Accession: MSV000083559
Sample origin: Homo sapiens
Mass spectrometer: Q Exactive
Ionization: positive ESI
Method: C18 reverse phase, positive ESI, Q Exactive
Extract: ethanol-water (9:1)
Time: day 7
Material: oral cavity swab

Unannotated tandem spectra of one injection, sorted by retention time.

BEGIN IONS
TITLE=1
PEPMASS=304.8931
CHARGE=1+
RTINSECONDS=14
80.9480 100
82.9450 60
90.9767 9
96.9217 15
98.9191 10
100.9169 7
104.1069 12
112.8958 34
114.8934 22
122.9244 14
142.9480 10
143.0816 10
169.9860 50
170.9958 7
185.9601 15
189.0069 7
265.0236 7
END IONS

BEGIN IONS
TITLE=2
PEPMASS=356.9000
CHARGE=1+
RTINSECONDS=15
80.9480 60
82.9450 21
90.9768 4
96.9219 67
98.9192 18
104.9924 5
112.8957 100
114.8932 45
149.0120 8
169.9865 16
180.9044 10
191.0235 21
229.0046 57
241.0046 57
244.9997 4
247.0142 12
259.0151 11
265.0222 11
271.0135 16
289.0249 15
307.0362 5
335.0302 27
END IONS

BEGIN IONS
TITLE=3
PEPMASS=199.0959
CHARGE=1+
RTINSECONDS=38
55.0184 2
67.0546 2
71.0495 3
74.0968 3
79.0544 3
81.0700 3
83.0494 3
85.0286 2
93.0700 13
95.0492 9
95.0855 2
97.0650 5
99.0442 11
107.0856 6
109.0649 10
111.0443 2
111.0805 18
112.0758 4
113.0597 2
117.0704 2
121.0649 11
125.0962 3
126.0914 2
128.9509 2
135.0806 23
136.0843 3
139.0755 31
140.0796 3
153.0556 2
153.0912 11
154.0860 14
155.0707 2
163.0755 18
181.0860 42
182.0901 5
199.0944 100
END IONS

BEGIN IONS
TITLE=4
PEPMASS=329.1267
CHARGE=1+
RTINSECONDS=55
56.9652 5
125.0964 9
161.0491 9
169.0166 10
187.0279 98
188.0315 6
199.0643 22
205.0385 100
205.0802 7
206.0423 6
217.0750 27
311.1161 73
312.1189 10
329.1264 65
END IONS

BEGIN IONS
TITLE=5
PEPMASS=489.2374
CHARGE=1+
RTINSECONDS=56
140.0681 5
187.0278 29
199.0639 7
205.0386 25
217.0749 7
311.1162 39
312.1192 6
329.1270 100
330.1302 16
END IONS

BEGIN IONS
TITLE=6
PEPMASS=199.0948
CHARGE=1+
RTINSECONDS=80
91.0543 8
93.0699 22
95.0492 10
103.0542 5
111.0805 7
121.0649 24
135.0806 7
139.0755 6
149.0598 7
153.0913 5
163.0757 4
166.0626 14
181.0860 100
182.0896 12
199.0942 86
END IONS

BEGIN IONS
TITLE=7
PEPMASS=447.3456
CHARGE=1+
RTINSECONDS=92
85.0286 10
140.0688 12
156.0113 16
175.0377 9
235.0942 100
236.0961 14
285.0206 16
END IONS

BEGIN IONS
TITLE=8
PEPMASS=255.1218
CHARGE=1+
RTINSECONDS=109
71.0494 13
81.0701 14
87.0441 11
93.0699 14
95.0494 15
97.0647 13
99.0440 32
107.0856 13
109.0648 37
111.0805 24
114.0662 12
121.0647 18
123.0805 16
125.0598 37
131.0857 11
135.0441 28
135.0804 12
139.0755 12
145.1013 11
149.0962 18
151.0753 12
153.0907 16
159.0806 20
163.0754 15
169.0861 14
173.0961 19
177.0912 47
191.1067 42
195.1016 16
209.1164 11
219.1020 72
220.1060 10
237.1123 72
237.1592 12
238.1148 11
255.1205 100
END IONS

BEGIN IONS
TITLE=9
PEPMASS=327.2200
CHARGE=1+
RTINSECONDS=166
55.0547 36
67.0546 43
71.0495 42
81.0701 73
83.0493 42
93.0700 70
95.0492 38
95.0856 87
97.0648 61
99.0441 61
99.0805 47
107.0856 81
109.0649 42
109.1013 66
111.0805 49
119.0857 41
121.1012 56
123.0805 87
125.0599 54
125.0962 100
127.0755 36
127.1118 40
133.1013 40
135.0805 38
137.0963 38
149.0963 52
151.1120 40
153.0911 85
155.1067 83
163.1121 57
167.1068 62
193.1226 53
207.1016 49
273.1847 39
291.1950 80
293.1749 74
END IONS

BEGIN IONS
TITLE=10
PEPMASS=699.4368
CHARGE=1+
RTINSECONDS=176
229.0746 13
247.0852 5
269.1053 7
333.1729 8
351.1837 11
353.2292 5
369.1944 100
370.1980 19
387.2054 21
END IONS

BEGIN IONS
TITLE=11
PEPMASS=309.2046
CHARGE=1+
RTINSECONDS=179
71.0494 34
71.0858 14
81.0700 23
83.0492 13
85.0649 22
93.0699 25
95.0855 23
97.1012 13
99.0441 85
99.0805 26
105.0699 13
107.0856 30
109.0649 20
109.1012 43
119.0856 16
121.1012 24
123.0804 40
125.0961 31
127.0754 16
127.1118 37
133.1011 15
135.0805 17
137.0961 16
145.1011 14
149.0963 20
151.1119 19
163.1118 20
165.0911 13
193.1225 16
205.1225 19
209.1536 17
227.1630 14
273.1846 23
291.1943 47
292.1975 14
309.2032 100
END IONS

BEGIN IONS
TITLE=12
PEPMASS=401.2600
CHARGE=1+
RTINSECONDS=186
55.0548 48
59.0497 31
67.0546 33
69.0702 43
71.0494 35
79.0544 42
81.0701 72
83.0857 57
93.0699 63
95.0491 40
95.0856 68
97.0649 47
97.1012 69
99.0441 63
99.0804 36
107.0856 67
109.0648 32
109.1013 53
111.0804 52
119.0857 33
121.1012 64
123.0804 47
125.0962 100
133.1013 33
137.0962 39
139.0755 34
139.1119 57
141.0911 31
149.0964 35
155.1068 34
163.1117 35
179.1067 33
189.1120 33
203.1277 40
227.1276 31
401.2552 42
END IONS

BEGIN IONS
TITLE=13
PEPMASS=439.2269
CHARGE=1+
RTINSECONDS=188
59.0496 4
81.0701 7
83.0493 4
83.0857 6
85.0649 4
93.0699 8
95.0491 5
95.0855 9
97.0646 4
97.1013 5
99.0441 7
101.0598 9
107.0855 9
109.0648 6
109.1013 5
111.0805 6
119.0855 4
121.1012 7
123.0806 6
125.0961 11
127.0753 4
131.0856 5
133.1011 4
135.0805 5
137.0963 4
149.0963 11
153.0912 5
163.1117 7
167.1068 5
185.1537 5
195.1004 4
209.1159 5
213.1119 10
227.1276 11
255.1701 7
439.2297 100
END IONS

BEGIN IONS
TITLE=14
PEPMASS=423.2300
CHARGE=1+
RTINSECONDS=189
71.0494 7
81.0700 9
83.0492 7
83.0857 7
85.0647 6
93.0697 8
95.0493 8
95.0854 14
97.0648 7
97.1010 6
99.0440 12
99.0805 6
101.0598 6
107.0856 13
109.0649 10
109.1012 9
111.0806 8
119.0856 7
121.1014 7
123.0805 8
125.0962 17
127.0753 7
127.1115 6
133.1013 7
135.0804 7
137.0959 5
143.1071 6
147.1171 5
149.0962 8
151.0754 5
153.0910 9
155.1067 6
165.0907 7
207.1001 6
235.1307 6
423.2354 100
END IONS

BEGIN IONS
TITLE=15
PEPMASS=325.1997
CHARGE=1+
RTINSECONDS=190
67.0545 15
71.0495 17
71.0858 24
79.0544 13
81.0700 21
85.0649 15
93.0699 22
95.0492 14
95.0856 27
99.0441 40
99.0805 33
105.0700 13
107.0856 24
109.0648 18
109.1012 22
111.0804 13
119.0856 18
121.1012 15
123.0805 35
125.0961 18
133.1012 19
135.0804 17
137.0962 17
145.1012 14
149.0598 16
149.0963 17
151.1119 16
153.0911 15
154.0858 21
163.1118 20
179.1065 14
191.1067 14
261.1845 17
289.1794 42
307.1898 34
325.1985 100
END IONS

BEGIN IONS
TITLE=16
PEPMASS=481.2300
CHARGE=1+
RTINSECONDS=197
71.0497 15
81.0701 19
83.0857 10
85.0651 11
93.0699 18
95.0493 14
95.0855 21
97.0650 9
97.1014 9
99.0442 22
107.0856 22
109.0649 16
109.1013 16
111.0807 10
119.0854 13
121.1014 14
123.0420 21
123.0805 14
125.0601 11
125.0962 29
127.0753 12
127.1119 15
133.1013 16
135.0809 13
145.1009 10
147.1171 11
149.0964 17
151.1118 10
153.0912 14
155.1070 12
163.1118 10
165.0910 12
167.1068 12
183.1019 11
447.3456 10
481.2350 100
END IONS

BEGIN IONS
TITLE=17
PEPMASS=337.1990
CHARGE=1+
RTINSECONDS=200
69.0704 6
71.0859 13
81.0701 11
83.0856 10
85.0649 13
93.0699 11
95.0856 13
97.1012 6
99.0441 9
99.0805 17
105.0701 7
107.0493 6
107.0856 15
109.0650 9
109.1013 10
111.0806 11
119.0856 8
121.1014 9
123.0807 8
125.0965 12
127.1121 8
129.0912 10
133.1014 7
135.0805 8
149.0962 8
151.1120 6
163.1120 6
167.1069 7
179.1066 8
209.0787 16
209.1170 9
221.1175 7
301.2057 8
319.1909 10
319.2269 9
337.1983 100
END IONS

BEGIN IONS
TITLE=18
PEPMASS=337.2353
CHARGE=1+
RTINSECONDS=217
57.0704 1
69.0337 1
69.0703 1
71.0494 1
71.0858 3
81.0701 2
83.0494 1
89.0234 4
93.0700 2
95.0492 1
95.0856 3
97.0649 1
99.0440 1
99.0805 2
107.0856 3
109.0648 2
109.1014 2
111.0803 1
119.0858 2
121.1011 3
123.0802 2
125.0962 2
133.1015 2
135.1165 1
145.0859 2
145.1009 1
149.0957 2
151.1120 2
153.1387 1
163.1113 1
175.1115 1
209.1174 1
301.2148 1
319.2260 3
320.2252 1
337.2346 100
END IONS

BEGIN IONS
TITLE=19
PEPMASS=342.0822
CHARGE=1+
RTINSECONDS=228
95.0492 7
105.0336 100
106.0369 7
149.0600 68
150.0633 7
150.9843 6
163.0756 6
212.9848 5
239.0003 6
265.0167 9
283.0262 15
END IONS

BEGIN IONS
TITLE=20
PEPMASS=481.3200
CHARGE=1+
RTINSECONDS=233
69.0704 13
71.0860 15
81.0699 21
83.0858 12
85.0651 11
89.0601 16
93.0701 19
95.0857 26
97.0650 12
99.0442 18
99.0805 16
107.0855 24
109.0649 16
109.1014 18
111.0808 11
119.0860 14
121.1012 20
123.0807 16
125.0962 27
127.1122 13
133.1009 15
135.0802 14
135.1169 14
137.0963 11
149.0599 11
149.0967 17
151.1125 11
153.0908 14
155.1073 13
163.0756 13
165.0916 16
165.1277 13
167.1073 13
183.1016 16
209.1170 15
481.3212 100
END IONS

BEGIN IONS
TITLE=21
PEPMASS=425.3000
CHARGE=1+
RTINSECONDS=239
55.0548 33
57.0704 39
59.0496 39
67.0547 47
69.0703 49
71.0496 41
71.0859 56
81.0701 100
83.0494 38
83.0858 46
85.0649 46
93.0702 73
95.0493 38
95.0856 93
97.1014 40
99.0440 60
99.0807 69
105.0700 37
107.0856 80
109.0648 47
109.1013 58
111.0806 44
119.0855 41
121.1013 50
123.0808 52
125.0963 71
127.1118 38
133.1013 36
135.0804 42
137.0961 39
145.1015 34
149.0963 33
175.0156 36
265.2521 65
291.1943 38
389.2722 41
END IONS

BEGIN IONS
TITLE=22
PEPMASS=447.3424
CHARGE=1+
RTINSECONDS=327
90.9765 24
95.0855 6
107.9668 8
119.0744 5
136.0018 5
138.8416 5
140.9222 7
184.8889 34
226.9520 13
241.1204 6
242.1290 6
401.3413 10
447.3472 100
END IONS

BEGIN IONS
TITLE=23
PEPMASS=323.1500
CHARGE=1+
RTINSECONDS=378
84.8914 2
87.0441 12
104.0201 3
125.8795 3
172.0969 11
219.7995 3
251.1251 12
254.0986 4
255.0570 6
256.8710 3
323.1461 100
END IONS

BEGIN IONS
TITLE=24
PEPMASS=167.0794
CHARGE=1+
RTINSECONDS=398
87.0442 59
124.0870 100
125.0710 9
125.0822 15
125.0905 7
167.0794 40
END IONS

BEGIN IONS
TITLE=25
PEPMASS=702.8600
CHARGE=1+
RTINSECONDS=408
90.9765 37
158.9639 41
226.9307 7
226.9516 100
281.9540 5
362.9266 10
396.3811 5
413.3561 4
434.2951 5
558.8648 5
563.1931 5
END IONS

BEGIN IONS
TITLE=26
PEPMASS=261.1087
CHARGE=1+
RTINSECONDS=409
57.0662 9
83.9059 11
85.0649 15
87.0441 93
90.9766 19
98.9493 12
101.0599 50
107.9668 47
120.0608 12
186.1136 12
200.1282 27
257.7975 12
261.1060 100
END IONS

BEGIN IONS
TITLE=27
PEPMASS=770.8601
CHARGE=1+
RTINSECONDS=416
59.0496 24
90.9767 44
158.9641 56
226.9516 100
279.2119 6
309.9019 7
312.8188 6
340.7590 6
347.0798 7
362.9259 13
454.5547 7
END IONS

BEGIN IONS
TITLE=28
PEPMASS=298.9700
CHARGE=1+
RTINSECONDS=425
90.9766 22
135.0030 12
162.9979 100
184.8887 16
END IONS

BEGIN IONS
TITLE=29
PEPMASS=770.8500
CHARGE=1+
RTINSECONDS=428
59.0496 5
90.9768 48
158.9642 59
226.9519 100
362.9257 16
END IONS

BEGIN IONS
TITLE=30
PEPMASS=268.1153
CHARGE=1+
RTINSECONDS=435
87.0442 48
90.9767 58
101.0598 54
102.0630 4
132.9873 4
158.9643 17
172.0970 72
173.1005 8
186.1126 100
187.1160 11
194.0787 5
208.0948 6
268.1151 23
END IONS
